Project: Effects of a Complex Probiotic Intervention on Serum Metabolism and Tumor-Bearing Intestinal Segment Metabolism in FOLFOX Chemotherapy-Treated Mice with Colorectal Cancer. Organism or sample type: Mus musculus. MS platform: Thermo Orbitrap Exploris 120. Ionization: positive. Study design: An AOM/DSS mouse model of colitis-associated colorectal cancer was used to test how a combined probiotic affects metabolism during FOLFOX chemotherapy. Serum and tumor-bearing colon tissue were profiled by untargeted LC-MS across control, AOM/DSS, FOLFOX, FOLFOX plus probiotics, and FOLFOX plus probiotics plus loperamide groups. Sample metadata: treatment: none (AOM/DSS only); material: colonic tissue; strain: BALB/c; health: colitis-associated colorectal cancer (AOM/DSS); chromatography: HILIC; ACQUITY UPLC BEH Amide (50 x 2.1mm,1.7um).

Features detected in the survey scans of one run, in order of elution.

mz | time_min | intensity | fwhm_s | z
332.005 | 2.85 | 1.1e5 | 7 | -
936.036 | 2.85 | 1.0e5 | 3 | -
249.039 | 2.85 | 9.4e4 | 8 | -
493.130 | 2.86 | 7.8e5 | 3 | -
288.983 | 2.86 | 6.9e5 | 8 | -
143.118 | 2.86 | 5.6e5 | 3 | -
97.076 | 2.86 | 5.5e5 | 15 | -
420.016 | 2.86 | 3.0e5 | 5 | -
200.175 | 2.86 | 2.2e5 | 17 | -
111.091 | 2.86 | 1.7e5 | 19 | -
670.035 | 2.86 | 1.7e5 | 3 | -
216.207 | 2.86 | 1.5e5 | 12 | -
202.108 | 2.86 | 1.4e5 | 4 | -
545.028 | 2.86 | 1.4e5 | 3 | -
451.953 | 2.86 | 1.4e5 | 5 | -
126.091 | 2.86 | 1.2e5 | 3 | -
561.000 | 2.86 | 1.1e5 | 4 | -
227.223 | 2.86 | 9.3e4 | 11 | -
243.101 | 2.87 | 5.9e5 | 3 | -
265.070 | 2.87 | 5.4e5 | 3 | 1
274.274 | 2.87 | 3.7e5 | 19 | -
420.001 | 2.87 | 3.7e5 | 5 | -
200.077 | 2.87 | 2.0e5 | 3 | -
158.996 | 2.87 | 1.5e5 | 7 | -
179.118 | 2.87 | 1.5e5 | 18 | -
435.989 | 2.87 | 1.4e5 | 4 | -
170.129 | 2.87 | 1.4e5 | 14 | -
640.114 | 2.87 | 1.0e5 | 3 | -
371.265 | 2.87 | 9.8e4 | 6 | -
707.988 | 2.87 | 9.1e4 | 3 | -
269.161 | 2.89 | 1.1e6 | 5 | 1
185.960 | 2.89 | 6.0e5 | 7 | -
310.965 | 2.89 | 5.5e5 | 5 | -
294.988 | 2.89 | 3.6e5 | 5 | -
435.976 | 2.89 | 2.5e5 | 5 | -
104.992 | 2.89 | 2.3e5 | 10 | -
326.939 | 2.89 | 2.1e5 | 6 | -
295.000 | 2.89 | 2.0e5 | 5 | -
457.957 | 2.89 | 1.8e5 | 4 | -
241.103 | 2.89 | 1.3e5 | 4 | -
441.982 | 2.89 | 1.3e5 | 4 | -
87.066 | 2.89 | 1.2e5 | 6 | -
165.001 | 2.89 | 1.1e5 | 5 | -
312.960 | 2.89 | 9.1e4 | 4 | -
229.994 | 2.90 | 4.2e5 | 6 | 1
245.972 | 2.90 | 3.6e5 | 6 | -
278.117 | 2.90 | 3.6e5 | 3 | -
287.052 | 2.90 | 2.1e5 | 4 | -
222.059 | 2.90 | 2.1e5 | 4 | -
316.982 | 2.90 | 1.9e5 | 5 | -
392.966 | 2.90 | 1.2e5 | 4 | -
473.934 | 2.90 | 1.2e5 | 3 | -
348.930 | 2.90 | 1.2e5 | 4 | -
304.996 | 2.90 | 1.1e5 | 5 | -
412.000 | 2.90 | 9.1e4 | 5 | -
169.986 | 2.91 | 1.0e6 | 6 | -
274.187 | 2.91 | 3.8e5 | 7 | -
316.187 | 2.91 | 3.4e5 | 3 | -
332.956 | 2.91 | 2.6e5 | 7 | -
232.154 | 2.91 | 1.8e5 | 3 | -
395.941 | 2.91 | 1.5e5 | 3 | -
185.021 | 2.91 | 1.4e5 | 10 | -
163.112 | 2.91 | 1.4e5 | 5 | -
376.991 | 2.91 | 1.2e5 | 3 | -
411.916 | 2.91 | 9.2e4 | 4 | -
164.109 | 2.92 | 5.3e5 | 7 | -
162.112 | 2.92 | 4.2e5 | 5 | -
106.086 | 2.92 | 3.6e5 | 4 | -
188.128 | 2.92 | 2.1e5 | 3 | -
311.997 | 2.92 | 1.9e5 | 3 | -
182.081 | 2.92 | 1.6e5 | 3 | -
327.973 | 2.92 | 1.5e5 | 4 | -
289.973 | 2.92 | 1.4e5 | 5 | -
222.005 | 2.92 | 1.4e5 | 5 | -
347.007 | 2.92 | 1.3e5 | 6 | -
97.991 | 2.92 | 1.2e5 | 6 | -
123.040 | 2.92 | 1.1e5 | 7 | -
387.983 | 2.92 | 1.1e5 | 4 | -
330.947 | 2.92 | 1.0e5 | 3 | -
196.952 | 2.92 | 1.0e5 | 4 | -
184.003 | 2.93 | 5.8e5 | 7 | -
168.025 | 2.93 | 4.8e5 | 8 | -
141.066 | 2.93 | 4.3e5 | 4 | -
180.978 | 2.93 | 4.3e5 | 8 | -
98.071 | 2.93 | 4.3e5 | 10 | -
101.107 | 2.93 | 3.7e5 | 14 | -
247.004 | 2.93 | 3.4e5 | 5 | -
240.003 | 2.93 | 2.7e5 | 5 | -
262.979 | 2.93 | 2.0e5 | 7 | -
197.992 | 2.93 | 2.0e5 | 4 | -
223.041 | 2.93 | 2.0e5 | 3 | -
322.990 | 2.93 | 1.9e5 | 6 | -
206.027 | 2.93 | 1.7e5 | 7 | -
142.976 | 2.93 | 1.6e5 | 3 | -
139.018 | 2.93 | 1.2e5 | 10 | -
276.180 | 2.94 | 1.7e6 | 4 | -
309.138 | 2.94 | 2.6e5 | 6 | -
265.052 | 2.94 | 2.3e5 | 7 | -
144.102 | 2.95 | 6.6e5 | 4 | -
246.145 | 2.95 | 3.7e5 | 4 | -
206.077 | 2.95 | 3.7e5 | 4 | -
200.059 | 2.95 | 2.8e5 | 3 | -
107.967 | 2.95 | 2.4e5 | 5 | -
570.457 | 2.95 | 2.1e5 | 4 | -
540.447 | 2.95 | 1.3e5 | 8 | -
214.039 | 2.97 | 1.6e6 | 3 | -
145.049 | 2.97 | 1.2e6 | 3 | -
130.086 | 2.97 | 1.2e6 | 4 | -
85.028 | 2.97 | 1.0e6 | 3 | -
220.043 | 2.97 | 8.1e5 | 3 | -
239.087 | 2.97 | 8.0e5 | 3 | -
100.113 | 2.97 | 6.2e5 | 3 | -
274.049 | 2.97 | 5.2e5 | 4 | -
286.113 | 2.97 | 5.0e5 | 3 | -
216.072 | 2.97 | 4.8e5 | 3 | -
323.217 | 2.97 | 4.1e5 | 3 | -
117.068 | 2.97 | 2.6e5 | 3 | -
318.021 | 2.97 | 2.3e5 | 3 | -
160.045 | 2.97 | 2.3e5 | 3 | -
313.057 | 2.97 | 2.2e5 | 3 | -
141.983 | 2.97 | 1.5e5 | 6 | -
158.154 | 2.97 | 1.4e5 | 18 | -
277.096 | 2.98 | 6.0e5 | 3 | -
323.039 | 2.98 | 2.8e5 | 4 | -
237.181 | 2.98 | 2.4e5 | 6 | -
172.152 | 2.98 | 1.8e5 | 7 | -
120.069 | 2.98 | 1.2e5 | 7 | -
174.123 | 2.99 | 6.4e5 | 3 | -
75.055 | 2.99 | 4.4e5 | 4 | -
201.934 | 2.99 | 3.8e5 | 10 | -
360.955 | 2.99 | 3.5e5 | 3 | -
329.032 | 2.99 | 3.3e5 | 3 | -
134.117 | 2.99 | 1.4e5 | 9 | -
98.071 | 3.00 | 3.9e5 | 3 | -
334.864 | 3.00 | 2.5e5 | 11 | -
120.136 | 3.00 | 9.5e4 | 9 | -
191.982 | 3.01 | 1.4e6 | 3 | -
196.952 | 3.01 | 5.2e5 | 7 | -
350.895 | 3.01 | 4.2e5 | 9 | -
120.966 | 3.01 | 4.1e5 | 6 | -
193.980 | 3.01 | 2.6e5 | 3 | -
183.005 | 3.01 | 2.1e5 | 3 | -
432.841 | 3.01 | 1.7e5 | 11 | -
141.913 | 3.01 | 1.4e5 | 7 | -
237.978 | 3.01 | 1.4e5 | 7 | -
257.900 | 3.01 | 1.2e5 | 5 | -
418.862 | 3.01 | 1.2e5 | 7 | -
488.808 | 3.01 | 1.0e5 | 8 | -
392.906 | 3.02 | 1.2e6 | 4 | -
336.889 | 3.02 | 9.5e5 | 3 | -
139.914 | 3.02 | 8.8e5 | 18 | -
474.905 | 3.02 | 7.6e5 | 5 | 1
274.909 | 3.02 | 5.9e5 | 4 | -
318.918 | 3.02 | 4.4e5 | 3 | -
193.998 | 3.02 | 2.4e5 | 3 | -
293.858 | 3.02 | 2.1e5 | 3 | -
193.961 | 3.02 | 2.0e5 | 3 | -
411.876 | 3.02 | 1.9e5 | 5 | -
312.902 | 3.02 | 1.8e5 | 4 | -
574.881 | 3.02 | 1.8e5 | 4 | -
431.770 | 3.02 | 1.5e5 | 9 | -
77.928 | 3.02 | 1.2e5 | 3 | -
152.022 | 3.02 | 1.2e5 | 5 | -
340.830 | 3.02 | 1.1e5 | 5 | -
208.013 | 3.02 | 1.1e5 | 3 | -
380.925 | 3.02 | 1.0e5 | 4 | -
503.334 | 3.02 | 9.5e4 | 6 | -
458.791 | 3.02 | 9.3e4 | 11 | -
472.785 | 3.03 | 1.4e6 | 3 | 1
428.795 | 3.03 | 1.3e6 | 3 | -
274.852 | 3.03 | 1.2e6 | 4 | -
192.906 | 3.03 | 1.1e6 | 3 | -
472.804 | 3.03 | 1.0e6 | 3 | -
156.042 | 3.03 | 1.0e6 | 3 | -
474.764 | 3.03 | 1.0e6 | 4 | -
374.808 | 3.03 | 9.1e5 | 4 | -
628.801 | 3.03 | 8.3e5 | 3 | -
568.783 | 3.03 | 8.2e5 | 3 | -
630.779 | 3.03 | 8.0e5 | 3 | -
530.825 | 3.03 | 7.6e5 | 3 | -
238.913 | 3.03 | 7.4e5 | 4 | -
486.837 | 3.03 | 7.3e5 | 3 | -
632.760 | 3.03 | 6.9e5 | 3 | -
414.897 | 3.03 | 6.0e5 | 3 | -
532.804 | 3.03 | 5.8e5 | 3 | -
672.694 | 3.03 | 5.4e5 | 3 | -
636.718 | 3.03 | 5.4e5 | 5 | 1
334.874 | 3.03 | 5.4e5 | 3 | -
634.741 | 3.03 | 5.3e5 | 3 | -
140.936 | 3.03 | 5.2e5 | 4 | -
674.676 | 3.03 | 5.1e5 | 5 | 1
670.715 | 3.03 | 4.9e5 | 3 | -
490.883 | 3.03 | 4.4e5 | 4 | -
476.763 | 3.03 | 4.4e5 | 3 | -
570.758 | 3.03 | 4.1e5 | 3 | -
770.672 | 3.03 | 4.0e5 | 3 | -
534.783 | 3.03 | 4.0e5 | 3 | -
356.855 | 3.03 | 3.9e5 | 3 | -
510.741 | 3.03 | 3.7e5 | 3 | -
572.737 | 3.03 | 3.7e5 | 3 | -
